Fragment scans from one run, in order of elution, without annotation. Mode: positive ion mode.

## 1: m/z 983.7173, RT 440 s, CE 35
(313.274 100)
(896.625 100)
(591.498 75)
(277.216 73)
(442.706 62)
(572.493 59)
(107.085 44)
(126.888 41)
(109.101 41)
(161.096 41)
(131.086 40)
(97.101 33)
(108.007 30)
(103.918 30)
(121.102 29)
(121.977 29)
(106.980 28)
(103.944 25)
(100.108 25)

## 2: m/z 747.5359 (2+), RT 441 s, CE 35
(133.086 100)
(177.112 50)
(173.460 36)
(221.139 28)
(341.343 16)
(199.125 14)
(730.541 9)
(353.218 9)
(739.524 9)
(1169.856 8)
(1257.901 8)
(397.245 7)
(385.368 7)
(1344.955 7)
(265.165 7)
(1005.626 6)
(134.090 6)
(1092.667 6)
(1213.875 6)
(1004.628 6)
(309.191 6)
(229.652 6)
(1168.854 6)
(916.565 6)
(1300.935 5)
(283.176 5)
(1212.875 5)
(1256.900 5)

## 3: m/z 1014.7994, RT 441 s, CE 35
(995.548 100)
(294.362 87)
(246.904 82)
(186.122 79)
(147.060 77)
(148.864 73)
(136.007 70)
(124.881 69)
(102.111 57)

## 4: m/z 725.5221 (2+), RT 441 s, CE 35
(133.086 100)
(173.461 81)
(177.112 58)
(221.139 35)
(341.342 21)
(199.126 20)
(916.568 16)
(385.368 15)
(353.217 14)
(221.641 13)
(725.523 13)
(309.192 12)
(265.165 11)
(1168.855 10)
(960.591 10)
(899.538 9)
(131.071 9)
(1124.829 9)
(828.516 9)
(1142.463 9)
(1080.801 9)
(251.665 8)
(678.125 8)
(993.754 8)
(1048.644 8)
(922.477 8)
(961.597 8)
(219.123 8)

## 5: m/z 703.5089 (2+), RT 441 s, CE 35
(133.086 100)
(177.112 42)
(173.464 41)
(173.455 32)
(147.355 29)
(147.365 21)
(184.074 20)
(221.139 18)
(147.345 16)
(147.335 14)
(147.374 14)
(134.090 13)
(207.639 13)
(412.264 12)
(941.939 12)
(389.226 12)
(370.079 11)
(245.151 10)
(444.491 10)
(147.179 9)
(157.488 9)
(129.050 7)
(124.460 7)

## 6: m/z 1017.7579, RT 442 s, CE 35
(1017.744 100)
(929.669 31)
(714.818 25)
(872.639 24)
(426.693 23)
(899.752 22)
(797.855 21)
(196.231 20)
(139.935 18)
(187.017 17)
(113.878 17)
(99.991 14)
(130.907 14)
(99.019 12)

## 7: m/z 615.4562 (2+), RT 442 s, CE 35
(133.086 100)
(173.461 70)
(177.113 57)
(221.139 33)
(385.370 18)
(199.126 17)
(117.091 15)
(353.219 15)
(341.343 13)
(598.461 12)
(828.515 11)
(723.434 11)
(904.696 10)
(309.191 10)
(606.940 10)
(872.547 9)
(1036.766 9)
(679.414 8)
(134.089 8)
(879.484 8)
(741.469 8)
(235.751 8)
(265.167 8)
(131.071 7)
(403.647 7)
(416.256 7)
(222.142 7)
(227.201 6)

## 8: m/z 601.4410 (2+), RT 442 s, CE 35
(133.086 100)
(177.112 57)
(173.460 52)
(221.139 24)
(416.259 13)
(199.126 12)
(117.091 12)
(243.152 10)
(472.290 9)
(313.311 9)
(415.255 9)
(265.166 9)
(134.089 9)
(872.544 9)
(131.070 8)
(696.437 8)
(357.338 8)
(309.192 7)
(832.637 7)
(767.465 7)
(723.440 7)
(784.490 7)
(175.097 6)
(1009.745 6)
(740.468 6)
(353.219 6)
(371.227 6)
(1143.144 6)

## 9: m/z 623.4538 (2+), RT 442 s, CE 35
(133.086 100)
(177.112 55)
(221.139 28)
(173.464 18)
(173.455 17)
(117.091 15)
(147.352 14)
(147.363 14)
(199.125 12)
(313.311 10)
(1009.749 9)
(614.943 9)
(920.685 9)
(784.492 8)
(131.070 8)
(723.437 8)
(696.437 8)
(1053.775 7)
(357.337 7)
(147.343 7)
(397.245 7)
(740.463 7)
(147.373 7)
(243.152 7)
(828.517 6)
(353.218 6)
(615.441 6)
(265.165 6)

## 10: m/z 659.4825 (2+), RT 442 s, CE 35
(133.086 100)
(173.464 93)
(173.454 56)
(177.112 47)
(221.139 34)
(117.091 17)
(829.127 17)
(984.567 16)
(531.918 15)
(1005.131 15)
(427.284 14)
(720.958 14)
(410.521 13)
(198.395 13)
(244.272 13)
(402.193 13)
(136.096 12)
(136.830 11)
(123.367 11)
(124.081 11)
(126.706 11)
(118.334 9)

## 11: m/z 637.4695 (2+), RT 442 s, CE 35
(173.456 100)
(133.086 78)
(173.465 54)
(177.112 48)
(221.139 31)
(199.125 17)
(1036.782 17)
(606.966 17)
(848.795 14)
(441.303 13)
(328.087 13)
(117.091 13)
(325.546 13)
(395.072 12)
(181.461 12)
(139.337 12)
(495.353 11)
(144.803 11)
(159.667 11)
(125.132 11)
(131.070 10)
(157.149 10)
(126.407 10)

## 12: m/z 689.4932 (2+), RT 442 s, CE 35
(173.464 100)
(133.086 86)
(173.454 73)
(177.112 43)
(221.139 16)
(1007.279 16)
(912.315 16)
(199.125 15)
(914.891 14)
(457.272 14)
(412.061 13)
(1095.850 13)
(389.251 12)
(370.009 12)
(251.992 12)
(478.885 12)
(285.409 11)
(255.277 10)
(167.288 10)
(156.949 10)
(146.583 9)

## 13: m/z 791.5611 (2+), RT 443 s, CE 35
(606.555 100)
(173.460 65)
(133.086 51)
(177.112 30)
(791.561 30)
(147.353 24)
(605.549 24)
(147.363 18)
(147.372 16)
(607.558 14)
(1301.942 12)
(221.139 11)
(1522.886 11)
(1477.794 11)
(147.343 11)
(1297.339 11)
(357.787 10)
(1111.281 10)
(324.704 10)
(1248.182 9)
(229.652 9)
(404.372 9)
(237.823 8)
(258.671 8)
(175.097 8)
(147.333 8)
(198.096 8)
(148.920 7)

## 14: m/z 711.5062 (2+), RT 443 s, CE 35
(173.458 100)
(133.086 73)
(177.112 44)
(221.139 20)
(703.492 16)
(313.311 16)
(1097.789 11)
(353.218 10)
(1140.823 9)
(1052.757 9)
(175.097 9)
(943.563 9)
(309.190 8)
(542.417 8)
(331.392 8)
(199.125 8)
(134.089 7)
(213.228 7)
(144.086 7)

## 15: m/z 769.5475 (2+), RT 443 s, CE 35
(133.086 100)
(173.455 68)
(173.465 53)
(177.112 38)
(184.074 30)
(769.556 28)
(221.139 15)
(549.486 14)
(916.572 14)
(131.070 13)
(679.492 13)
(992.261 13)
(469.459 13)
(1415.630 13)
(636.582 13)
(472.328 12)
(734.445 12)
(282.192 11)
(291.419 10)
(133.279 8)

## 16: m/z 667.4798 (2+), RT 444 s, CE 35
(133.086 100)
(173.464 77)
(177.112 49)
(173.454 39)
(221.139 22)
(1052.769 16)
(313.309 14)
(199.628 12)
(1185.840 11)
(245.160 11)
(131.070 10)
(123.547 7)

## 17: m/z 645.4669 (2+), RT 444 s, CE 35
(133.086 100)
(177.112 70)
(173.458 67)
(221.139 36)
(147.356 35)
(313.309 23)
(1052.764 20)
(243.152 19)
(265.165 19)
(147.346 17)
(147.366 17)
(828.516 16)
(636.956 15)
(147.376 15)
(741.458 14)
(1216.927 14)
(545.644 13)
(900.537 13)
(357.339 13)
(117.091 12)
(1201.097 12)
(1190.423 12)
(353.318 12)
(702.911 11)
(611.438 11)
(583.181 11)
(131.070 11)
(353.218 10)

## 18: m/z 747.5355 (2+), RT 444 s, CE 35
(133.086 100)
(173.456 53)
(177.112 38)
(221.139 24)
(173.465 19)
(341.343 12)
(309.191 12)
(385.368 10)
(283.176 8)
(1004.620 8)
(1168.867 8)
(1212.874 7)
(175.097 7)
(199.126 7)
(735.399 7)
(178.116 7)
(243.152 7)
(872.539 7)
(353.219 7)
(1029.833 6)
(219.897 6)
(265.165 6)
(336.107 5)
(155.099 5)
(131.070 5)
(196.451 5)
(186.084 5)
(173.477 5)

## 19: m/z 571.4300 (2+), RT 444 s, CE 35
(133.086 100)
(173.462 55)
(177.112 47)
(221.139 40)
(147.359 27)
(243.152 21)
(199.126 15)
(147.349 14)
(428.263 14)
(341.343 13)
(372.233 13)
(554.436 12)
(147.379 11)
(784.487 11)
(147.340 11)
(904.703 11)
(635.386 10)
(371.229 10)
(839.799 10)
(696.441 9)
(239.151 9)
(308.784 9)
(147.370 9)
(134.089 9)
(170.297 8)
(179.612 7)
(168.713 7)
(226.830 7)

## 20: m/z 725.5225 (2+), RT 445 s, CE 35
(133.086 100)
(177.112 53)
(173.457 45)
(221.139 34)
(725.521 16)
(173.466 15)
(341.341 13)
(1256.900 13)
(309.191 12)
(916.571 11)
(199.126 10)
(283.176 10)
(229.652 10)
(353.217 10)
(265.165 10)
(917.570 9)
(397.245 9)
(717.508 8)
(1124.827 8)
(1031.624 8)
(385.369 8)
(1092.668 7)
(717.010 7)
(1004.615 7)
(131.071 7)
(1036.767 7)
(548.477 6)
(1168.852 6)

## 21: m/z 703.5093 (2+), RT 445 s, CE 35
(133.086 100)
(177.112 51)
(173.456 36)
(184.073 28)
(221.139 19)
(173.465 16)
(199.126 10)
(1004.621 10)
(341.343 10)
(134.089 9)
(175.097 8)
(695.498 8)
(327.203 8)
(131.070 7)
(1257.918 7)
(915.006 7)
(1168.854 7)
(309.192 6)
(606.424 6)
(811.491 6)
(207.638 6)
(960.600 6)
(243.152 6)
(1248.301 6)
(306.146 5)
(342.347 5)
(271.605 5)
(142.411 5)

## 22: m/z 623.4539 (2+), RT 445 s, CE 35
(133.086 100)
(177.112 52)
(173.464 40)
(221.138 35)
(173.454 30)
(313.311 15)
(117.091 14)
(494.303 13)
(199.125 13)
(964.713 11)
(243.151 10)
(614.939 10)
(283.175 10)
(309.191 10)
(1008.740 9)
(357.337 9)
(965.713 9)
(1052.770 8)
(767.467 8)
(872.543 8)
(397.243 8)
(784.485 7)
(811.492 7)
(221.640 7)
(615.440 7)
(740.461 7)
(740.350 6)
(696.441 6)

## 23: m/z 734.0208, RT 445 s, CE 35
(184.074 100)
(185.077 12)
(86.096 8)
(125.000 7)
(186.078 5)
(133.086 2)
(89.060 2)
(98.984 1)
(201.011 1)

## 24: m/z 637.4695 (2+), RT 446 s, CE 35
(133.086 100)
(173.457 89)
(177.112 31)
(173.465 21)
(629.459 18)
(1037.780 14)
(134.089 12)
(341.343 11)
(221.139 11)
(263.653 10)
(117.091 10)
(308.552 10)
(446.199 10)
(951.132 9)
(445.084 9)
(397.247 9)
(371.097 9)
(153.111 9)
(170.950 9)
(216.423 8)
(146.308 8)
(129.649 7)
(130.211 7)
(116.187 6)
(118.277 6)

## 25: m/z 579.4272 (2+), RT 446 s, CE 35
(133.086 100)
(173.464 58)
(177.112 48)
(173.454 44)
(221.138 32)
(635.387 16)
(117.091 14)
(199.126 13)
(265.166 12)
(829.521 12)
(784.497 11)
(353.217 11)
(740.469 11)
(313.310 10)
(449.751 10)
(243.152 9)
(155.099 9)
(268.832 9)
(723.081 9)
(699.233 8)
(275.860 8)
(188.410 7)
(200.490 7)
(175.031 7)
(139.207 6)
(111.117 6)
(148.125 6)
(110.491 5)

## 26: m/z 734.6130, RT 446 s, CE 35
(184.074 100)
(125.000 8)
(86.096 8)
(186.078 2)
(185.077 2)

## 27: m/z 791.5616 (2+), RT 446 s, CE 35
(133.086 100)
(177.112 49)
(606.554 49)
(173.456 38)
(221.139 25)
(147.355 20)
(341.343 15)
(309.191 15)
(1124.817 12)
(147.365 12)
(173.466 11)
(353.218 10)
(265.165 10)
(199.125 9)
(251.665 9)
(1213.881 9)
(605.552 9)
(385.369 9)
(273.678 8)
(228.950 8)
(230.581 8)
(147.374 8)
(147.345 8)
(873.332 7)
(441.273 7)
(1136.231 7)
(392.224 7)
(972.082 7)

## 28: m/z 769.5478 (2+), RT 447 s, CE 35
(133.086 100)
(177.112 68)
(173.457 50)
(221.139 29)
(769.553 27)
(147.358 25)
(341.342 18)
(1048.641 16)
(353.216 15)
(385.368 15)
(147.368 14)
(1168.851 12)
(147.348 11)
(261.507 11)
(184.074 10)
(147.378 10)
(948.652 10)
(314.102 10)
(907.879 10)
(147.338 9)
(265.164 9)
(175.096 9)
(147.329 9)
(372.467 9)
(272.423 8)
(397.246 8)
(210.301 8)
(133.736 8)

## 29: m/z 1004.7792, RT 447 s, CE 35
(1004.773 100)
(133.086 29)
(615.499 24)
(393.484 22)
(338.094 20)
(889.628 19)
(391.001 18)
(574.836 18)
(130.875 17)
(159.022 16)
(132.833 14)

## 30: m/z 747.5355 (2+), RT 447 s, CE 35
(133.086 100)
(173.462 44)
(177.112 40)
(221.139 30)
(353.218 14)
(265.165 13)
(173.453 12)
(341.343 10)
(283.175 10)
(739.020 10)
(309.191 9)
(385.369 9)
(730.541 9)
(131.070 9)
(199.125 9)
(1136.698 8)
(175.097 8)
(397.245 7)
(1300.925 7)
(1213.881 7)
(548.337 7)
(1212.880 7)
(1092.668 7)
(1049.649 7)
(828.520 7)
(960.597 6)
(1169.857 6)
(1168.853 6)

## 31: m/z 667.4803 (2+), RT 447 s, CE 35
(133.086 100)
(177.112 45)
(173.459 29)
(221.139 28)
(313.310 14)
(667.479 13)
(134.089 13)
(199.126 13)
(357.338 12)
(147.361 12)
(353.218 10)
(175.097 10)
(283.176 9)
(1053.770 9)
(784.491 9)
(1096.802 9)
(828.516 8)
(147.351 8)
(243.152 8)
(131.070 7)
(229.652 7)
(309.191 7)
(658.967 6)
(964.711 6)
(916.570 6)
(397.244 6)
(1140.817 6)
(1052.768 6)

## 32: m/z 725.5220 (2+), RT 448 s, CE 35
(133.086 100)
(173.459 95)
(177.112 55)
(221.139 37)
(341.343 18)
(725.521 17)
(717.510 17)
(265.165 15)
(229.652 15)
(199.125 14)
(385.367 13)
(1125.822 12)
(1080.792 12)
(1036.764 12)
(1212.882 11)
(353.218 11)
(1213.864 11)
(960.596 10)
(309.191 10)
(1137.699 10)
(1004.622 10)
(454.327 10)
(243.151 10)
(1048.645 9)
(155.098 8)
(784.488 8)
(916.559 8)
(610.719 8)

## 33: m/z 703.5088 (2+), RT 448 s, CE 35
(133.086 100)
(177.112 65)
(173.455 48)
(173.464 47)
(221.139 36)
(353.218 26)
(199.125 25)
(385.368 21)
(341.341 19)
(872.541 18)
(1081.798 14)
(184.074 13)
(784.492 12)
(327.203 12)
(694.998 12)
(309.191 12)
(695.500 12)
(397.244 12)
(916.573 11)
(1131.967 11)
(992.741 11)
(229.652 11)
(1080.795 11)
(265.165 11)
(1124.826 11)
(708.990 10)
(468.052 10)
(243.152 10)

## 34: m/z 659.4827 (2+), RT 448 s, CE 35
(133.086 100)
(173.465 63)
(173.455 59)
(147.358 52)
(467.375 36)
(147.349 35)
(177.112 31)
(147.339 24)
(221.138 23)
(451.151 22)
(147.369 21)
(371.446 20)
(499.697 18)
(233.204 17)
(184.792 17)
(210.861 16)
(179.160 16)
(167.364 16)
(198.264 15)
(135.602 15)
(154.502 13)
(134.672 13)
(117.091 13)
(120.907 13)
(126.314 13)

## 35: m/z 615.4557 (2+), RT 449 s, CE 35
(173.457 100)
(133.086 63)
(177.112 33)
(369.353 20)
(173.466 18)
(221.139 14)
(629.768 13)
(475.389 13)
(353.217 13)
(220.469 13)
(259.521 12)
(305.926 11)
(929.416 11)
(134.089 11)
(167.662 10)
(169.186 10)
(166.916 9)
(117.091 9)
(159.384 9)
(116.283 9)
(145.010 8)
(138.119 8)
(135.989 8)
(137.425 8)
(114.319 7)
(143.248 7)
(113.016 7)
(118.289 7)

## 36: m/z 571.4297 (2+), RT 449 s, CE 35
(133.086 100)
(173.461 99)
(177.112 50)
(221.139 28)
(554.434 16)
(117.091 13)
(591.362 12)
(547.334 12)
(199.125 12)
(428.263 10)
(562.913 10)
(734.783 10)
(784.487 10)
(255.913 10)
(313.769 10)
(303.973 9)
(904.685 9)
(472.134 9)
(265.606 9)
(783.803 9)
(387.812 9)
(266.312 8)
(142.452 8)
(206.263 8)
(131.070 7)
(147.644 7)
(134.089 7)
(128.745 7)

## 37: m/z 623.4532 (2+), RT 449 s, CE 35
(173.460 100)
(133.086 47)
(177.112 26)
(221.139 19)
(243.152 8)
(313.311 8)
(117.091 8)
(1009.743 8)
(276.618 7)
(558.600 7)
(875.442 6)
(199.127 6)
(598.875 6)
(161.117 6)
(397.135 6)
(457.627 6)
(506.646 6)
(131.070 6)
(366.900 6)
(188.305 5)
(144.330 5)
(147.495 5)
(121.272 4)
(141.933 4)

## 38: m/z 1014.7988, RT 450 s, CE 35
(1014.807 100)
(277.217 97)
(589.487 70)
(314.130 70)
(213.260 69)
(111.091 66)
(555.627 66)
(163.906 64)
(243.813 62)
(137.097 52)
(183.211 52)
(119.085 46)
(109.947 44)
(126.915 39)
(105.069 39)
(115.845 35)

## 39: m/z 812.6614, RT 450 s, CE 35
(184.074 100)
(185.077 25)
(125.000 9)
(186.078 7)
(467.375 5)
(109.101 5)
(95.086 4)
(493.392 4)
(497.385 3)
(549.488 3)
(319.176 3)
(745.282 3)
(207.999 2)
(133.086 2)
(158.057 2)
(107.085 2)
(97.935 1)
(87.099 1)
(96.969 1)

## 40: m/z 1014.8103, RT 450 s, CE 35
(1014.799 100)
(535.412 56)
(483.544 53)
(951.740 51)
(631.862 51)
(912.369 50)
(299.730 46)
(326.849 45)
(348.080 44)
(343.968 40)
(109.101 30)
(109.134 27)

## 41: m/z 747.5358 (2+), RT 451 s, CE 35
(133.086 100)
(177.112 66)
(221.139 41)
(341.343 28)
(173.456 28)
(147.354 16)
(960.597 16)
(309.192 15)
(173.465 14)
(353.218 14)
(739.528 13)
(385.369 13)
(229.652 13)
(730.537 13)
(855.516 12)
(265.165 11)
(147.363 11)
(147.373 10)
(1081.800 9)
(1256.896 9)
(1124.819 9)
(1169.852 9)
(147.343 9)
(1257.905 9)
(283.176 8)
(992.741 8)
(397.247 8)
(1213.878 8)

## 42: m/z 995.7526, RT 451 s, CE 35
(995.748 100)
(277.217 12)
(437.269 11)
(871.355 9)
(253.951 9)
(312.712 9)
(602.527 8)
(262.786 8)
(196.787 7)
(213.781 7)
(227.912 7)

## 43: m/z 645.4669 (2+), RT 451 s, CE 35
(133.086 100)
(177.112 51)
(173.457 51)
(221.139 34)
(117.091 14)
(313.311 13)
(1052.760 11)
(243.151 11)
(357.338 10)
(460.286 10)
(173.467 10)
(309.191 9)
(353.217 9)
(1009.741 9)
(134.089 8)
(283.176 8)
(828.516 8)
(723.435 8)
(636.954 8)
(740.467 8)
(811.491 8)
(1008.750 8)
(1140.816 7)
(199.125 7)
(784.489 7)
(265.166 6)
(637.457 6)
(628.471 6)

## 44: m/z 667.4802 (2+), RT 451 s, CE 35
(133.086 100)
(177.112 40)
(173.464 34)
(173.455 34)
(221.139 32)
(313.311 14)
(265.165 10)
(767.465 9)
(357.338 9)
(353.218 9)
(960.598 8)
(1008.733 8)
(1096.786 8)
(1052.764 8)
(161.117 8)
(199.125 7)
(872.540 7)
(134.089 7)
(1053.780 7)
(269.283 6)
(309.191 6)
(1004.624 6)
(1141.820 6)
(916.571 6)
(243.654 6)
(327.204 6)
(229.652 5)
(508.493 5)

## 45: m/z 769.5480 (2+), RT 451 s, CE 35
(133.086 100)
(769.553 57)
(177.112 49)
(221.139 29)
(173.462 26)
(341.342 16)
(761.533 15)
(147.363 12)
(147.351 12)
(184.073 11)
(353.219 10)
(1212.873 10)
(385.370 10)
(1213.886 8)
(761.032 8)
(249.110 8)
(131.070 8)
(229.652 8)
(199.126 8)
(1257.913 7)
(134.089 7)
(309.191 7)
(1004.630 7)
(265.165 6)
(1256.919 6)
(207.639 6)
(147.372 6)
(243.151 6)

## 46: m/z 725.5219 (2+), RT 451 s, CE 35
(133.086 100)
(173.461 91)
(177.112 42)
(221.139 17)
(199.125 12)
(725.516 10)
(729.973 9)
(1213.871 8)
(611.174 8)
(1031.628 8)
(265.167 8)
(385.369 8)
(1124.819 8)
(1177.922 7)
(1080.803 7)
(1213.130 7)
(1036.776 7)
(397.585 7)
(1119.615 7)
(872.538 6)
(199.097 6)
(131.071 6)
(283.177 6)
(942.090 6)
(971.169 6)
(161.118 6)
(916.559 6)
(348.948 6)

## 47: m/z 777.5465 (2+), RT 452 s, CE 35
(133.086 100)
(177.112 57)
(173.461 52)
(221.139 27)
(313.311 23)
(357.338 11)
(199.126 10)
(1140.824 9)
(1093.679 9)
(134.090 8)
(131.070 8)
(283.176 8)
(769.036 8)
(549.490 8)
(769.533 8)
(353.218 8)
(1273.907 7)
(1048.647 7)
(309.191 7)
(229.652 7)
(741.969 7)
(265.165 6)
(175.097 6)
(282.193 6)
(1076.664 6)
(239.150 6)
(1360.970 6)
(753.639 6)

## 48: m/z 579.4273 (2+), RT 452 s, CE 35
(133.086 100)
(177.112 52)
(173.463 45)
(221.138 37)
(147.354 28)
(173.454 22)
(313.310 15)
(147.365 14)
(243.152 13)
(199.126 12)
(147.373 12)
(876.659 12)
(696.441 11)
(217.842 11)
(283.320 10)
(147.344 10)
(117.091 10)
(785.490 10)
(244.812 10)
(155.099 9)
(229.653 8)
(147.326 8)
(212.077 8)
(191.959 8)
(147.383 8)
(199.903 7)
(147.335 7)

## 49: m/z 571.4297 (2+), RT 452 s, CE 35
(133.086 100)
(173.464 69)
(177.112 54)
(173.454 41)
(221.139 37)
(554.436 31)
(243.152 21)
(428.263 18)
(740.466 17)
(341.343 15)
(723.436 15)
(371.229 14)
(948.725 14)
(591.362 11)
(283.176 10)
(372.233 9)
(117.091 9)
(696.441 9)
(309.192 9)
(635.380 8)
(219.123 8)
(199.126 8)
(131.071 8)
(652.413 8)
(239.151 8)
(207.639 8)
(562.913 8)
(231.818 7)

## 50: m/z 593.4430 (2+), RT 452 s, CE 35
(173.462 100)
(133.086 73)
(177.112 24)
(196.139 10)
(199.126 9)
(269.070 9)
(1062.031 9)
(369.806 8)
(376.615 7)
(134.090 7)
(163.202 7)
(138.625 7)
(164.106 7)
(136.106 7)
(147.710 6)
(117.091 6)
(133.948 5)
(122.462 5)
(111.249 5)

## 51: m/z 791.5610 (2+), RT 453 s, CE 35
(133.086 100)
(173.464 53)
(173.454 43)
(177.112 43)
(221.139 24)
(520.372 19)
(265.165 15)
(1345.980 11)
(227.129 11)
(1305.797 10)
(341.343 10)
(548.477 10)
(783.044 10)
(519.369 9)
(316.537 8)
(696.038 8)
(517.910 8)
(319.937 8)
(229.652 8)
(414.529 8)
(389.817 8)
(256.264 8)
(478.013 7)
(202.555 7)
(200.996 7)
(220.019 7)
(222.500 7)
(168.676 7)

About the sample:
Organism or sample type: Homo sapiens
MS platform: Obitrap ID-X Tribrid
Time: 2-10 days (fresh, pre-placement)
Decomposition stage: Fresh
Method: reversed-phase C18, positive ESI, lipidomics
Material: tibial bone
Clinical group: deceased body donor
Study: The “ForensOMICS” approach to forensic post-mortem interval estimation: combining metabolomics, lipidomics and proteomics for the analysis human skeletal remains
